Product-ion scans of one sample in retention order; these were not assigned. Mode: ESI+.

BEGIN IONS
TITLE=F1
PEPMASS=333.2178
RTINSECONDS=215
97.0672 25
101.9430 29
133.1043 37
135.0055 33
142.0348 24
157.1021 26
161.1366 25
175.1186 24
179.9616 31
189.1251 28
238.1298 25
256.9594 25
257.1150 27
257.9778 100
258.2788 35
267.8229 24
285.1810 31
331.1848 31
END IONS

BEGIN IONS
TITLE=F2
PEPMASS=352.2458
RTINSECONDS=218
62.0682 58
135.1190 61
138.0335 88
147.1179 89
151.9514 55
152.0520 60
181.1192 55
199.1157 73
214.9158 60
247.0980 57
257.0674 57
262.0697 58
273.1892 100
311.1556 58
313.1565 58
314.1012 57
323.0710 58
349.2807 67
END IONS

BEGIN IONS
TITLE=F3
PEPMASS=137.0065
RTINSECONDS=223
90.9841 6
97.9938 70
98.9883 7
99.9913 7
105.0309 5
106.9993 100
107.9928 14
110.0116 6
110.0914 7
116.0045 36
116.9679 6
117.0009 5
118.0038 5
119.0095 5
129.0102 5
130.0114 6
134.9190 5
134.9774 5
END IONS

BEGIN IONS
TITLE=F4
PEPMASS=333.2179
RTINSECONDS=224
123.0777 60
139.0148 71
152.0248 57
157.0997 97
178.9479 64
193.1297 54
197.9697 73
204.0733 53
249.2801 60
253.1919 55
254.0128 67
256.9540 55
257.9810 100
273.1388 53
274.1562 61
275.9750 54
286.1147 57
331.1862 97
END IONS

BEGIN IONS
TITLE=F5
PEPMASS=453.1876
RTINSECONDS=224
169.0459 84
195.1152 64
223.0590 68
237.1354 59
239.0986 64
239.1503 66
257.1981 69
265.0259 76
286.2190 64
292.9249 58
295.9576 58
314.1432 77
371.2047 100
393.3446 61
398.2426 82
404.2427 78
437.3075 96
451.2274 89
END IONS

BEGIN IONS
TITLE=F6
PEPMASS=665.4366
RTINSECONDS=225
119.0831 37
142.9436 38
152.1181 37
179.0384 38
255.2133 40
293.0714 33
327.1618 36
378.1431 44
378.3229 36
418.1867 52
437.1952 100
456.1170 34
459.2168 35
507.2729 39
547.2689 38
566.8854 40
568.2985 57
661.9000 38
END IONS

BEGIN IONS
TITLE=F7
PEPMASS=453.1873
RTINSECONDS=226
108.0857 73
119.0831 72
138.1526 66
185.0725 67
197.1360 88
198.0900 72
200.0839 66
214.9252 100
219.1714 81
248.1375 69
315.1952 66
327.1005 73
338.2265 72
341.2641 73
437.3009 72
438.3029 67
450.3205 67
450.7599 75
END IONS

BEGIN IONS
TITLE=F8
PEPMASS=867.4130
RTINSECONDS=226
437.1891 13
453.1667 100
454.1678 31
455.1636 10
END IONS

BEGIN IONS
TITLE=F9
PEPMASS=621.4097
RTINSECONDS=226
149.1355 73
158.9586 64
214.1663 76
226.9520 63
238.1693 72
249.1669 64
315.1316 75
333.1904 73
437.1906 85
450.2825 63
462.3354 64
463.2515 63
500.2014 100
501.0877 63
543.3073 100
602.3921 64
614.3851 69
619.2145 63
END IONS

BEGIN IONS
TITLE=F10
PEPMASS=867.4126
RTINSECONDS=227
437.1942 7
449.2920 4
453.1654 100
454.1689 37
455.1642 12
456.1673 8
513.3154 5
END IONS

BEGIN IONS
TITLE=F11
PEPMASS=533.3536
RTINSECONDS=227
119.0843 53
135.0888 51
188.0520 47
232.1325 55
236.1495 100
279.1383 57
305.1633 51
314.1995 48
376.1331 49
381.2650 51
384.2308 51
428.2013 58
435.8546 51
454.2188 49
473.0400 48
498.3914 60
531.2717 74
531.3271 76
END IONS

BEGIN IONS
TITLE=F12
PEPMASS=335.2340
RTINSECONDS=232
98.0701 20
160.0475 21
179.9617 80
203.1366 22
219.0411 21
228.1055 21
229.1287 23
257.9735 77
258.2820 22
258.9765 30
261.1494 21
270.1512 22
282.0897 22
291.2012 30
302.2229 21
315.1926 26
333.1541 25
333.2010 100
END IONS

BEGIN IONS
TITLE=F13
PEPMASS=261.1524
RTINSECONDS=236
106.0757 44
127.1002 46
133.9394 44
141.0830 45
143.0592 41
162.9738 60
163.1466 46
164.0529 41
166.1012 45
179.9635 60
197.9810 41
204.0798 47
205.0848 84
211.2088 45
219.0975 100
219.9460 51
259.0786 65
259.1274 60
END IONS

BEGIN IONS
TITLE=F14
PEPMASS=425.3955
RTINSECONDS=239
121.0972 59
135.1211 42
145.0981 60
159.1171 45
167.1402 100
185.1293 93
186.0756 48
201.1657 65
229.1212 55
231.2115 67
267.2109 48
325.2825 76
345.1651 43
350.8843 79
407.3297 69
407.3662 76
419.2209 54
423.2566 69
END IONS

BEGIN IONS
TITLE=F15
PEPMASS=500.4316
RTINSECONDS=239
145.1040 84
163.0752 84
183.1146 92
203.1388 97
223.0292 75
229.0798 74
230.1384 74
261.1382 74
266.1643 89
267.1263 75
269.1045 80
283.2265 100
324.1159 87
342.1654 87
391.1330 75
401.3066 74
402.7912 80
441.3688 77
END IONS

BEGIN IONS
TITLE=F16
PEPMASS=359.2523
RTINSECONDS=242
133.0654 35
161.0256 21
212.9907 30
220.9329 24
227.1081 23
231.9962 23
236.1385 23
252.0406 24
253.1541 21
279.0786 26
280.1570 27
301.1554 22
329.1836 28
343.1900 29
347.1563 22
351.1221 22
356.2801 29
357.2039 100
END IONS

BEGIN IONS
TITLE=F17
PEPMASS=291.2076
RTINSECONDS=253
121.1007 23
123.1109 19
133.0608 22
147.0792 40
147.1178 27
149.0931 20
157.0623 18
160.1322 36
167.1519 19
171.0997 41
184.9941 18
191.1406 25
223.1343 26
247.1695 29
248.1251 17
273.1851 100
289.1361 47
289.1774 88
END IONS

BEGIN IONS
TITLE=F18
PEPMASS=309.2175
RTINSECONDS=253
109.0605 6
111.0420 5
119.0824 8
125.0919 10
129.0711 10
169.0977 8
171.0985 17
191.1091 6
201.1327 7
223.1340 21
242.0214 5
245.1962 6
249.1440 7
263.1990 6
273.1872 12
291.1939 100
292.1989 25
293.1960 8
END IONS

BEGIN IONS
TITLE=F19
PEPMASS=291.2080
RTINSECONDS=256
145.0994 4
273.1829 5
273.2172 5
289.1243 5
289.1783 100
END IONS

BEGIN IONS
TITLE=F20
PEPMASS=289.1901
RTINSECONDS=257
105.0266 48
144.0964 61
147.0767 100
159.1151 86
160.1338 48
194.0463 48
195.1402 53
210.9801 51
211.0553 62
223.1333 53
228.1830 48
250.1512 51
273.2125 70
287.0142 49
287.0529 49
287.0969 51
287.1581 90
287.1968 60
END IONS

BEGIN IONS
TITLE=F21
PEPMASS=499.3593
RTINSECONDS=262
203.1814 19
226.9580 26
228.1860 20
240.1608 19
341.1684 20
347.1769 18
384.2242 18
397.0240 16
411.2031 17
415.1273 19
441.3008 18
445.7789 18
459.0118 20
467.3158 31
481.3300 50
482.3290 22
496.3072 18
497.3279 100
END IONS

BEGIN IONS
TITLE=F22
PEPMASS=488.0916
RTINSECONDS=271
145.1008 23
149.1309 21
155.0885 22
164.1039 32
197.1167 20
343.0908 23
354.8753 24
358.2178 21
367.2622 25
380.0964 41
452.0932 100
453.0970 21
454.0884 39
471.3125 22
473.2615 23
476.3451 22
485.3571 40
486.3650 31
END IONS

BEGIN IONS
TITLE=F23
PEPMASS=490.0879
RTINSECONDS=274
267.1688 5
333.1714 5
342.1245 11
343.0609 5
343.1273 6
378.1013 7
411.1785 6
413.2594 5
419.2784 6
424.1815 5
451.2885 5
452.0939 20
453.0975 6
453.3064 6
454.0894 9
466.3974 5
488.0705 100
488.3022 6
END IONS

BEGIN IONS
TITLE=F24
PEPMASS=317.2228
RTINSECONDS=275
162.9710 82
193.0910 20
207.1097 27
217.1623 22
240.9853 99
241.9869 21
247.1228 24
248.1426 23
255.1402 22
256.1362 20
266.1211 22
271.8706 25
273.1763 43
295.0612 20
296.1584 23
299.1977 100
314.3172 22
315.2255 77
END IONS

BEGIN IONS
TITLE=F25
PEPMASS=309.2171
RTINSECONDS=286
137.1347 5
149.0961 10
151.1086 6
166.0987 7
167.1083 9
171.1165 5
191.1089 5
211.1312 13
230.9589 6
235.1286 6
237.1449 5
258.1569 5
264.0260 5
275.2021 6
291.1917 7
293.2105 100
294.2134 13
307.1503 7
END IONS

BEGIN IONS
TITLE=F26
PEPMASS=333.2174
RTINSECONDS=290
105.0309 25
132.9715 25
145.1068 25
190.0941 26
205.1195 56
206.1269 41
207.1002 54
243.0944 26
246.1585 97
247.1623 26
257.9731 62
266.1415 25
275.1959 25
278.1501 41
287.1618 31
289.1770 25
331.1346 38
331.1897 100
END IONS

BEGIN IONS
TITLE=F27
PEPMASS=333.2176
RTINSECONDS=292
135.0529 22
205.1157 27
207.0983 64
209.1143 25
217.0836 26
223.0298 23
236.9521 23
241.0660 22
246.1586 44
247.1573 26
287.1575 32
294.1259 25
298.6729 22
307.1561 22
315.1903 26
318.2304 23
331.1892 100
331.2320 33
END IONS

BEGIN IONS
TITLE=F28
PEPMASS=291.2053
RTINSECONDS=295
91.0528 18
143.0854 22
160.1309 47
171.0976 24
177.1273 23
184.0803 18
185.1404 26
207.1022 42
219.1711 28
229.0717 21
231.0121 20
233.1467 22
234.1293 18
239.1740 18
240.1457 25
249.1523 19
275.2010 96
289.1740 100
END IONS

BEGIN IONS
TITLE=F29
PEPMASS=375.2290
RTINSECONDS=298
101.0028 53
111.0463 41
140.0683 45
201.1357 44
214.9013 62
235.1293 42
277.1703 49
291.2059 50
295.1300 44
297.1199 46
318.1105 53
331.1878 44
331.2320 46
332.2180 45
337.2248 44
373.1583 47
373.2003 100
373.3096 46
END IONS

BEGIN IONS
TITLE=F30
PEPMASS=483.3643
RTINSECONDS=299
155.0066 8
179.1081 7
192.0529 7
193.1274 8
217.0836 7
261.1526 6
288.1726 6
308.0462 6
311.2563 18
316.0482 7
347.2918 6
388.6504 7
402.4489 6
445.7591 8
447.2507 12
462.2596 6
473.8423 6
481.3272 100
END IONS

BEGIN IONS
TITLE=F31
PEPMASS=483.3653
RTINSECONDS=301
98.9848 10
158.9691 10
211.0615 16
214.9277 11
311.2590 38
312.2630 15
313.2682 25
313.3083 10
347.2250 9
360.8182 12
383.0051 10
429.6987 13
442.3093 10
447.2437 12
462.2424 11
480.3334 16
481.2643 19
481.3274 100
END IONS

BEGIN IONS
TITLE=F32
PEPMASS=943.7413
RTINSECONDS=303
119.0832 4
323.2603 4
324.2416 5
481.3266 9
482.2093 4
482.3213 5
483.3422 100
484.3462 28
484.4102 5
485.3489 10
488.3431 6
491.8460 5
535.3590 4
565.2755 4
775.5503 4
864.1636 4
901.3753 6
END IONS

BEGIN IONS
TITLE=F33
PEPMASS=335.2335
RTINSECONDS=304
93.0870 39
120.0844 41
122.1081 33
135.1189 44
163.1431 34
175.9995 35
202.1955 36
204.1046 37
221.1222 45
222.0941 47
235.1658 38
247.1263 59
248.1847 40
258.2770 55
273.1817 56
283.1464 34
305.1600 43
333.2006 100
END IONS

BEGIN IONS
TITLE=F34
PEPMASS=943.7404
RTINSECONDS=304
481.3246 6
483.3427 100
484.3444 29
485.3491 11
END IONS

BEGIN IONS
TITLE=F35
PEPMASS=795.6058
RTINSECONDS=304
195.1208 4
201.1214 4
249.1199 5
256.8727 4
324.1162 4
335.2171 57
336.2198 18
337.2562 4
402.6638 5
442.4783 5
483.3409 100
483.4350 4
484.3437 19
511.7072 4
541.3024 4
707.7281 5
711.7686 4
735.3207 4
END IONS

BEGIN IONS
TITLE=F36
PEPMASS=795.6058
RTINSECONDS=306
161.1319 7
164.9184 7
234.8976 7
256.9273 8
273.1887 7
289.9727 9
335.2185 75
336.2191 15
337.2222 11
337.2981 9
355.1844 7
398.2632 8
437.1362 8
465.3456 7
479.5521 7
483.3456 100
484.3462 15
485.3466 26
END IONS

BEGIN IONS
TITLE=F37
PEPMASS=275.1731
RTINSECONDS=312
104.0093 40
121.0986 46
143.0824 54
193.9772 41
197.0188 47
198.1155 36
220.0168 36
230.1206 48
231.1703 100
259.2099 38
260.0630 47
268.1491 41
END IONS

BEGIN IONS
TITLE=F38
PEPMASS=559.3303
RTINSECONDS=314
203.1837 7
275.1956 9
323.2704 9
399.2645 7
421.3464 16
443.3288 96
444.3314 24
445.3322 14
447.0370 8
461.3354 13
462.3521 12
463.3511 15
464.3598 10
465.3658 7
479.3485 100
480.3503 33
541.2822 9
555.2463 7
END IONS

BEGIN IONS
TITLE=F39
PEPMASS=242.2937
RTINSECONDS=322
111.1176 39
111.9542 34
162.9728 100
163.0018 40
173.0234 49
177.9723 32
179.1825 36
180.0628 44
184.0426 55
214.1200 44
END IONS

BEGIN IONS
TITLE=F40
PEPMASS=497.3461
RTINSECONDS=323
97.0674 51
157.1000 45
165.0258 46
177.0973 43
218.1199 43
236.1485 100
267.0912 45
407.0897 45
423.2047 46
437.3018 91
438.3020 47
453.1685 46
463.3214 52
464.0028 45
479.3168 85
482.3168 69
495.2457 51
495.3039 97
END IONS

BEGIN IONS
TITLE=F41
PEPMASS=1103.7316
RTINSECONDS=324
201.1641 14
325.2910 11
367.3426 11
407.3592 11
413.8722 13
425.3742 43
465.1696 11
465.3692 100
466.3728 50
467.3752 16
483.3772 38
484.3898 24
563.3363 29
564.3386 15
586.3104 11
659.2555 11
1023.7394 19
1024.7468 14
END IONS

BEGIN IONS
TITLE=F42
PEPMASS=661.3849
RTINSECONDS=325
142.9393 23
425.3744 14
463.3214 24
531.2820 13
543.2770 16
561.2883 70
562.2974 32
579.3005 95
580.3033 29
585.3177 29
597.3129 23
615.3247 21
619.2842 13
620.3289 35
638.3367 100
639.3415 63
640.3442 29
656.3450 14
END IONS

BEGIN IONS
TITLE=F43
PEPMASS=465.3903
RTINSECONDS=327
133.1024 85
140.0261 71
221.1197 77
242.2820 71
260.2143 71
266.9742 68
311.2474 74
318.2032 67
323.1501 70
344.2054 77
365.1563 77
381.2738 67
383.1493 73
414.1316 83
423.1311 68
425.3761 100
445.3264 68
447.0123 70
END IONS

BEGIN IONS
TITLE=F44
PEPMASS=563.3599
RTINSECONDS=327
107.0847 7
133.0978 6
135.1139 11
173.1368 7
195.2241 8
201.1700 6
221.1345 6
241.1986 6
261.9831 6
295.2329 7
419.3404 6
425.3779 10
465.3693 100
466.3746 45
483.3835 26
484.3876 13
525.7696 6
561.3701 6
END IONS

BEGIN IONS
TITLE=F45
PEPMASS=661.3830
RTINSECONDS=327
136.9202 17
407.3831 17
481.3304 29
499.3334 14
543.2801 33
561.2921 72
562.2963 41
563.2927 18
579.2979 57
580.3030 27
581.3032 16
586.3215 18
615.3284 19
620.3292 39
621.3303 27
638.3395 100
639.3447 53
640.3436 16
END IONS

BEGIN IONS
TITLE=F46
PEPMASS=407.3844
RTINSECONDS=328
131.0848 76
137.1325 51
149.1295 100
159.1134 43
161.1309 41
177.1582 47
201.1619 61
203.1781 99
215.1777 52
217.1979 80
231.2086 45
307.2584 47
324.2839 45
325.2907 45
331.1858 93
332.1892 49
351.3041 50
405.2589 58
END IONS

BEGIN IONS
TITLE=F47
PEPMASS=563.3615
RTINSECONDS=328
134.1031 6
142.9353 8
145.1019 9
190.1626 6
215.1028 5
228.1835 6
283.2406 5
353.9777 6
387.2585 5
396.1966 6
409.3416 6
425.3698 13
447.2730 5
465.3687 100
466.3709 33
483.3778 22
484.3886 7
561.3826 6
END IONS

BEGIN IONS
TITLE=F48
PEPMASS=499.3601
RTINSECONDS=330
143.0810 5
184.0747 6
343.2634 7
373.2166 6
383.1170 5
389.2838 7
395.2988 7
405.3135 7
425.3823 6
439.3184 100
440.3222 46
441.3237 9
479.3149 31
481.3271 98
482.3280 31
483.3312 11
496.3049 9
497.3177 30
END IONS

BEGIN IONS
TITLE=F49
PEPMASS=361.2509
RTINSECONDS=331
121.0636 21
145.0971 21
159.1271 24
218.1404 20
237.1235 19
248.1661 21
253.1669 21
271.2085 19
275.1692 19
288.1791 21
301.2200 17
317.1245 26
318.0502 21
321.2100 21
321.8845 20
329.1814 27
359.2178 100
359.7035 19
END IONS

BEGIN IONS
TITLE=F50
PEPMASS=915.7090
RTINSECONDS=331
191.1904 7
248.1912 6
283.1433 7
374.2755 6
392.7848 7
394.8307 7
439.3164 75
440.3132 9
440.3866 8
476.7361 8
481.3284 27
482.3314 9
496.3083 11
497.3186 15
499.3396 100
500.3488 26
580.8751 6
586.3084 6
END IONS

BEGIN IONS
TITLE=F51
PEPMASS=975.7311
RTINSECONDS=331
125.0621 4
134.1030 4
167.1366 6
309.8967 6
382.3040 4
439.3179 53
440.3232 21
441.3216 11
481.3268 24
482.3295 9
497.3141 8
499.3395 100
499.3953 5
500.3411 30
500.4163 5
501.3488 10
540.3680 5
706.8713 4
END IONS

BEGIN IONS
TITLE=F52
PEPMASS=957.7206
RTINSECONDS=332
191.0996 9
211.0816 8
315.1569 8
349.3494 8
439.3186 54
440.3191 11
479.3094 56
480.3094 19
480.3760 8
481.3271 36
482.3320 10
483.3443 18
497.3317 11
499.3409 100
500.3445 30
501.3486 15
585.3207 10
875.4820 9
END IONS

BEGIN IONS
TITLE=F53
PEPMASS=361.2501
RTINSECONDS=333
131.0758 39
153.0552 49
174.1066 39
175.1086 42
180.9749 36
188.9844 38
213.1574 37
222.1213 45
242.1520 40
261.1784 37
286.3083 50
312.6712 39
328.2436 37
340.6697 41
341.2578 44
345.2069 40
350.2097 39
359.2197 100
END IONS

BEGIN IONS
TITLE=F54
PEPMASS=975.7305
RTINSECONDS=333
142.9412 4
395.2929 6
423.2746 5
439.3170 70
440.1003 4
440.3195 12
441.3218 4
481.3288 25
482.3364 9
497.3191 6
499.3395 100
500.3452 27
501.3432 9
515.3181 4
585.3060 4
END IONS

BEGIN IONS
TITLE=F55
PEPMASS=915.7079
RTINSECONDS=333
312.9211 5
437.2037 5
439.3179 51
439.3729 5
440.3199 16
442.0817 5
460.2337 5
481.3288 24
481.4373 4
482.3350 8
486.8106 5
497.3235 12
498.3102 5
499.3394 100
500.3427 35
501.3392 9
585.3160 5
836.2523 5
END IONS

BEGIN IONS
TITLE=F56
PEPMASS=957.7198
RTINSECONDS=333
131.0849 10
142.9380 14
175.1060 9
209.1173 11
439.3155 26
440.3264 12
441.3239 9
479.3128 29
480.3267 26
481.3235 71
482.3310 37
483.3464 24
495.3133 12
497.3272 16
499.3386 100
500.3440 39
501.3604 15
501.4680 9
END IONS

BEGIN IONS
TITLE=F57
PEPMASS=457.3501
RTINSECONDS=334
95.0854 21
135.1142 24
161.1346 20
183.1205 20
219.1348 28
339.2347 26
341.2464 63
342.2538 19
365.2472 19
403.3012 21
421.3178 29
423.3365 20
437.3008 25
439.3174 98
440.3268 45
441.3359 100
442.3408 23
455.3093 20
END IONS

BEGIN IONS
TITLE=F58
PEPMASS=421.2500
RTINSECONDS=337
123.1170 19
147.1130 20
149.1280 19
163.1494 22
167.1431 43
169.0979 19
173.1265 25
189.1619 29
201.1660 32
203.1815 35
217.1935 41
221.1858 33
225.1629 22
243.2059 20
321.1401 21
325.2886 100
405.3039 24
407.3668 50
END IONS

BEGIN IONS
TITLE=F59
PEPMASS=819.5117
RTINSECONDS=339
187.1390 7
279.2251 6
321.1483 19
322.1440 10
361.2401 12
396.2081 8
421.2299 100
422.2339 22
423.2416 6
425.2458 7
479.1683 6
479.3164 7
483.3380 6
520.4883 6
661.0254 7
708.2317 8
759.4884 7
775.3011 6
END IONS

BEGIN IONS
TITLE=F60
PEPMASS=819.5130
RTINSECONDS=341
130.0862 7
146.9811 8
199.0635 7
226.9522 7
233.9314 7
321.1393 22
321.2026 9
331.1992 8
343.0979 8
361.2359 11
421.1145 7
421.2291 100
422.2321 45
442.2231 7
479.3120 12
509.4812 8
638.7115 7
663.3300 7
END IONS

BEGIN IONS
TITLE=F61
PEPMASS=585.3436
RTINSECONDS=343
138.0920 12
142.9374 62
146.1058 10
208.9530 9
226.9494 11
227.1414 9
232.2118 9
360.1681 10
362.9231 10
368.1516 9
426.3672 11
450.1017 9
467.3408 13
468.3471 10
549.1478 10
562.1480 9
583.3022 100
583.5935 11
END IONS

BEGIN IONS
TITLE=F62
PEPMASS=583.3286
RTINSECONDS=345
133.0817 10
142.9375 100
243.2029 12
245.1156 12
247.1327 10
327.0652 13
356.6752 12
361.2909 14
427.3790 11
429.2903 11
447.3588 14
463.6641 11
500.3184 13
521.8337 12
541.2755 17
569.4247 10
576.2939 13
581.2896 18
END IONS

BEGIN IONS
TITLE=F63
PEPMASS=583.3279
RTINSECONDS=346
137.0907 15
142.9377 100
206.2005 17
213.1808 16
214.9133 13
255.2110 18
270.9141 15
309.2074 14
334.2096 15
383.3289 15
473.2495 15
481.3240 15
481.3546 19
497.2874 15
524.8349 15
538.2012 13
551.2869 14
581.2856 30
END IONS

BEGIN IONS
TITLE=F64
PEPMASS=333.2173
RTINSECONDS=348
122.0578 13
169.1058 12
175.1076 16
183.1366 14
187.0466 14
187.8614 14
207.0966 100
208.0996 26
214.9160 18
247.1318 18
249.0921 12
258.2795 18
276.9154 14
277.2068 12
292.1588 12
317.2054 14
318.2190 13
331.1861 87
END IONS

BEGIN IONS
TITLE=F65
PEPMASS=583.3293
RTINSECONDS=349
123.0757 12
142.9368 100
147.0768 11
233.1802 12
261.2263 11
307.1837 12
416.7354 12
428.8380 11
459.6823 11
490.9068 12
492.6988 12
493.1893 11
509.3332 12
538.1909 14
543.3003 13
572.3203 12
581.2831 57
581.3665 16
END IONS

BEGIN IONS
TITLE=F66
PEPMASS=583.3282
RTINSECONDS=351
131.0939 11
142.9370 100
143.9391 10
241.9846 10
393.2116 11
408.2310 11
423.1965 12
437.1737 12
441.7508 11
467.3455 17
507.1843 11
515.3321 13
532.8256 11
560.3564 11
562.3134 12
577.2977 11
581.2887 77
581.3708 16
END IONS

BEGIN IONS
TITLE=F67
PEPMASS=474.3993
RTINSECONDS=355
146.1872 18
186.9209 19
201.1607 17
236.1503 100
237.1507 44
239.2424 16
339.1933 17
351.1477 16
353.2319 19
355.2266 21
421.2987 17
433.1369 16
441.3286 20
451.7701 17
455.3156 39
456.3647 36
460.3600 20
472.4026 16
END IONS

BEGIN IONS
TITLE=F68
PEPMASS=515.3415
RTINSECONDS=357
121.1008 48
130.0340 47
158.9639 47
174.0984 48
209.0536 57
234.9219 61
259.1683 49
261.0880 69
275.2055 56
317.1953 70
357.2390 83
389.9065 60
400.9087 50
410.5059 50
422.1445 56
477.2900 100
495.3120 53
497.3199 71
END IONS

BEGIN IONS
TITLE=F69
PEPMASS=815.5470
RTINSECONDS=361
199.0327 15
243.9514 16
270.9824 15
280.8739 17
288.9703 16
297.1440 15
307.1873 15
361.2348 100
362.2392 19
376.1569 19
386.2290 15
464.8303 15
471.1294 20
476.0367 18
481.1616 17
481.3317 31
489.3603 17
507.3230 17
END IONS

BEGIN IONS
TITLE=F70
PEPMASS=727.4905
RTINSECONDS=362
142.9331 75
189.1620 80
271.1299 72
281.0608 71
313.2659 72
317.2187 100
347.2693 64
361.2415 93
435.2738 71
474.2493 66
486.8627 72
593.3026 67
624.2627 85
658.2449 85
685.2483 66
701.3788 89
713.3047 75
725.4117 75
END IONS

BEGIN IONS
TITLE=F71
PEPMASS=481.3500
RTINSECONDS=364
440.3300 32
478.3119 100
478.8196 30
479.3142 84
END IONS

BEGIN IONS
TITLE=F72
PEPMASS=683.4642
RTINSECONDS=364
124.9554 53
127.0376 47
132.9923 54
176.9492 52
203.1452 49
235.1328 52
267.2931 47
288.0816 49
378.1829 55
405.6898 47
419.2346 48
444.2731 54
489.3806 100
508.3822 47
525.2771 54
598.2441 56
667.2586 55
680.5163 53
END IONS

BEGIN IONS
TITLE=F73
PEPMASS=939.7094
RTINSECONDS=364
285.1602 7
311.0895 6
350.8433 8
360.2743 5
373.0487 6
378.2371 9
453.3045 6
455.7529 6
481.3272 100
482.3343 18
483.3367 13
485.2837 5
498.9174 6
574.3181 6
610.3041 6
864.2498 8
895.7933 6
902.5732 6
END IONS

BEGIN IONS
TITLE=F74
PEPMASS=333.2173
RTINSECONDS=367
122.0641 31
123.0755 33
132.9850 35
153.0277 37
179.1050 33
206.1256 35
227.7744 31
240.2103 33
246.1561 100
255.0099 36
255.1558 35
258.2771 32
273.2178 32
287.6823 33
305.6855 32
306.2039 33
322.2020 32
331.2245 50
END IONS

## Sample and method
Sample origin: Cyanobacteria
Mass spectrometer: maXis
Preparation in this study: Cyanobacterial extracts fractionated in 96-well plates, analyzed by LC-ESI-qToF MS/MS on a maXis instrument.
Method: LC-ESI-qToF MS/MS, maXis
Study: Cyanobacteria
